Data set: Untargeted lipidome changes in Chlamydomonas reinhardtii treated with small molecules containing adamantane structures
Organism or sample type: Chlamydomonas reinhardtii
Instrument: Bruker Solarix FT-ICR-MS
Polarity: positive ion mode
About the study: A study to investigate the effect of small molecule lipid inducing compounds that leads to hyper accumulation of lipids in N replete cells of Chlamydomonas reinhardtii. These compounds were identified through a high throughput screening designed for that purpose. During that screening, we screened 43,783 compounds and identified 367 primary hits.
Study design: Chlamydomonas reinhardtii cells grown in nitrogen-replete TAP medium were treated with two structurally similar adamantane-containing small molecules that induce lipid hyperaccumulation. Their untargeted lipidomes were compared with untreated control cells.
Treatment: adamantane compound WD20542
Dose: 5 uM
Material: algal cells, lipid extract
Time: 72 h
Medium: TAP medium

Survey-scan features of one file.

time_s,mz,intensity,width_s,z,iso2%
731,790.355,8.7e6,10,1,-
984,593.231,1.7e7,17,1,-
984,593.197,1.4e7,19,1,8
984,1185.432,2.4e7,16,1,40
984,1185.228,1.3e7,15,1,34
985,593.265,9.8e6,23,-,-
1238,924.434,9.8e6,4,1,-
1238,924.377,1.6e7,11,1,-
1239,924.469,2.3e7,7,1,-
1244,678.452,1.1e7,7,-,-
1245,678.434,1.2e7,15,1,-
1246,784.551,1.2e7,4,-,-
1257,926.392,3.3e7,9,1,18
1258,463.246,1.7e7,9,2,-
1258,463.265,9.3e6,7,2,-
1258,926.557,7.8e7,9,1,18
1258,1670.985,3.0e7,7,1,55
1258,1671.873,2.1e7,8,1,21
1258,762.300,1.0e7,3,-,-
1258,1512.798,8.5e6,7,1,-
1259,1506.833,1.2e8,3,1,45
1259,1670.438,9.3e6,9,1,58
1259,753.469,8.7e6,3,2,-
1260,1670.688,1.1e7,5,1,-
1261,803.499,1.4e7,15,1,14
1261,1511.884,1.3e7,21,1,44
1261,753.598,1.0e7,16,2,-
1262,1506.942,2.8e8,17,1,57
1262,763.389,5.2e7,23,-,-
1262,753.492,1.1e7,13,2,-
1262,381.221,8.2e6,9,-,-
1262,583.428,1.3e7,18,1,-
1262,762.574,1.2e7,7,-,-
1262,754.470,7.9e6,11,1,17
1263,763.504,1.3e8,18,1,-
1264,765.444,1.1e7,14,-,-
1264,803.527,1.0e7,17,1,14
1265,381.213,1.1e7,12,2,-
1266,1506.667,1.1e8,10,1,44
1266,753.382,3.5e7,14,2,-
1266,763.340,3.4e7,13,1,-
1266,1506.288,3.0e7,9,1,-
1266,753.426,2.0e7,10,2,-
1266,583.413,1.7e7,14,1,11
1266,764.483,2.3e7,22,1,-
1266,254.154,1.1e7,9,3,-
1266,381.290,8.8e6,8,-,-
1266,765.510,8.7e6,19,-,-
1267,1506.788,1.6e8,9,1,31
1267,1506.497,6.6e7,17,1,48
1267,190.626,1.8e7,12,-,-
1267,190.623,1.0e7,9,-,-
1268,2252.169,3.9e7,9,1,-
1268,254.166,2.3e7,11,3,-
1268,762.499,2.5e8,12,-,-
1268,763.441,2.2e8,13,1,-
1268,381.228,7.8e7,21,2,-
1268,254.175,3.6e7,9,-,-
1268,254.182,2.7e7,9,-,-
1268,753.459,1.8e7,13,2,-
1268,803.453,1.3e7,16,-,-
1269,762.449,9.0e8,11,-,-
1269,381.243,1.4e8,11,2,-
1269,381.270,3.8e7,9,-,-
1269,254.160,1.4e7,10,3,-
1269,1509.500,1.2e7,18,-,-
1269,190.634,1.1e7,9,-,-
1269,190.630,9.7e6,12,-,-
1272,254.171,2.0e7,3,-,-
1272,762.573,1.2e7,5,-,-
1274,1507.834,1.0e8,3,-,-
1274,763.477,6.1e7,6,-,-
1274,762.302,9.0e6,3,-,-
1281,926.486,1.2e7,9,1,-
1281,926.391,8.8e6,11,1,-
1282,926.518,1.2e7,14,-,-
1287,1510.949,1.8e7,9,1,43
1298,464.279,9.0e6,3,-,-
1299,929.507,3.9e7,5,-,-
1301,928.570,1.1e8,11,1,17
1301,928.407,5.0e7,11,1,17
1301,464.254,2.2e7,10,2,-
1301,1839.054,8.0e6,8,1,69
1303,928.526,9.3e7,7,1,18
1303,1675.013,2.5e7,11,1,57
1304,765.492,5.6e7,13,1,-
1304,464.272,1.0e7,8,2,-
1304,764.345,8.9e6,5,1,13
1304,1674.466,8.8e6,11,1,57
1304,766.472,1.5e7,5,-,-
1306,1674.892,1.8e7,6,1,54
1306,954.545,1.8e7,9,1,20
1306,382.249,2.4e7,10,2,-
1307,764.488,1.6e8,11,-,-
1307,1510.960,1.3e8,10,1,47
1307,954.586,2.5e7,11,1,-
1307,954.485,1.5e7,6,1,20
1307,954.411,9.1e6,15,1,20
1308,764.402,8.3e7,14,1,14
1308,765.452,5.5e7,7,1,-
1308,382.235,5.2e7,13,2,-
1308,766.521,1.8e7,11,1,7
1308,1510.517,3.3e7,10,3,-
1308,1511.521,3.1e7,11,3,-
1308,755.393,1.0e7,9,2,-
1308,755.480,8.8e6,8,2,-
1309,2258.236,8.6e6,4,1,33
1310,764.515,1.5e8,13,1,-
1310,1510.717,2.4e7,6,1,55
1310,928.521,1.6e7,4,1,-
1311,382.257,1.5e7,3,1,-
1313,782.537,1.7e7,5,-,-
1313,1580.949,7.9e6,7,1,57
1314,834.437,1.1e7,9,1,20
1316,834.384,1.0e7,9,1,15
1316,834.491,1.5e7,4,1,19
1317,834.465,1.6e7,9,1,-
1322,954.521,1.1e7,7,-,-
1323,782.534,1.2e7,4,-,-
1325,784.550,9.0e6,3,-,-
1326,766.506,2.1e7,12,1,-
1327,766.484,2.2e7,9,1,-
1327,766.415,1.7e7,11,1,-
1330,766.550,7.9e6,24,-,-
1338,784.482,7.9e6,5,-,-
1340,931.521,4.1e7,3,1,9
1344,930.548,1.2e8,9,-,-
1344,930.493,8.1e7,10,1,17
1344,930.422,6.1e7,11,1,18
1344,465.262,3.1e7,11,2,-
1344,465.294,1.3e7,9,2,-
1345,930.584,1.3e8,13,1,18
1345,465.280,1.5e7,9,2,-
1345,1843.085,1.0e7,9,1,67
1346,910.483,1.4e7,5,-,-
1346,766.569,1.3e7,17,1,-
1346,910.422,9.3e6,11,1,21
1347,830.554,1.5e7,13,1,17
1347,910.505,1.5e7,41,1,18
1347,903.448,1.3e7,11,1,-
1348,903.540,2.1e7,14,1,19
1348,956.502,1.2e7,11,1,22
1348,1679.038,1.1e7,11,1,58
1348,903.380,9.2e6,15,1,21
1348,830.509,9.9e6,11,1,21
1349,956.601,1.8e7,11,1,20
1352,903.501,1.5e7,13,-,-
1352,836.531,9.4e6,12,1,19
1352,907.457,4.7e7,5,-,-
1354,766.506,7.2e7,11,1,12
1354,766.456,3.0e7,8,-,-
1354,1514.987,2.3e7,9,1,51
1354,748.556,8.3e6,17,1,-
1354,766.530,7.2e7,14,1,12
1354,766.415,3.8e7,13,1,-
1354,383.242,2.0e7,11,2,-
1356,1655.944,1.2e7,12,1,94
1359,1669.934,9.1e6,11,1,89
1365,908.464,7.1e7,21,-,-
1367,1658.956,9.9e6,15,1,42
1367,939.426,8.9e6,25,-,-
1368,910.409,9.1e6,28,-,-
1369,768.544,3.4e7,16,1,13
1369,768.518,2.2e7,13,-,-
1369,768.430,1.6e7,15,1,13
1369,939.519,1.7e7,21,1,35
1370,1815.947,1.4e7,23,-,-
1371,907.461,1.1e8,22,-,-
1371,768.501,2.1e7,15,1,18
1371,453.749,1.1e7,26,-,-
1371,1651.921,8.6e6,11,1,78
1371,453.718,2.4e7,29,2,-
1372,908.408,4.2e7,29,1,-
1372,1813.821,9.8e6,6,1,-
1373,907.497,1.0e8,30,1,35
1373,1816.948,9.1e6,23,-,-
1373,907.339,5.2e7,29,1,-
1373,939.481,8.3e6,6,-,-
1374,907.404,5.5e7,30,-,-
1376,453.735,8.5e6,31,2,-
1377,910.466,1.1e7,4,-,-
1377,1718.973,1.4e7,10,1,94
1382,812.509,9.5e7,12,-,-
1382,812.408,4.9e7,13,1,13
1382,406.243,2.4e7,13,2,-
1383,1606.991,1.2e7,10,1,57
1383,406.268,9.4e6,11,2,-
1383,1624.017,9.2e6,11,1,57
1383,1641.045,1.6e7,10,1,69
1384,812.537,8.5e7,15,1,14
1386,932.509,6.0e7,13,1,18
1386,932.437,4.1e7,14,1,17
1386,748.556,3.7e7,13,1,-
1386,466.270,2.1e7,13,2,-
1386,466.288,1.1e7,12,2,-
1386,766.566,1.0e7,21,1,-
1387,932.564,6.8e7,9,1,-
1387,748.511,2.1e7,15,1,-
1387,932.603,1.0e8,13,1,17
1387,748.447,1.1e7,18,-,-
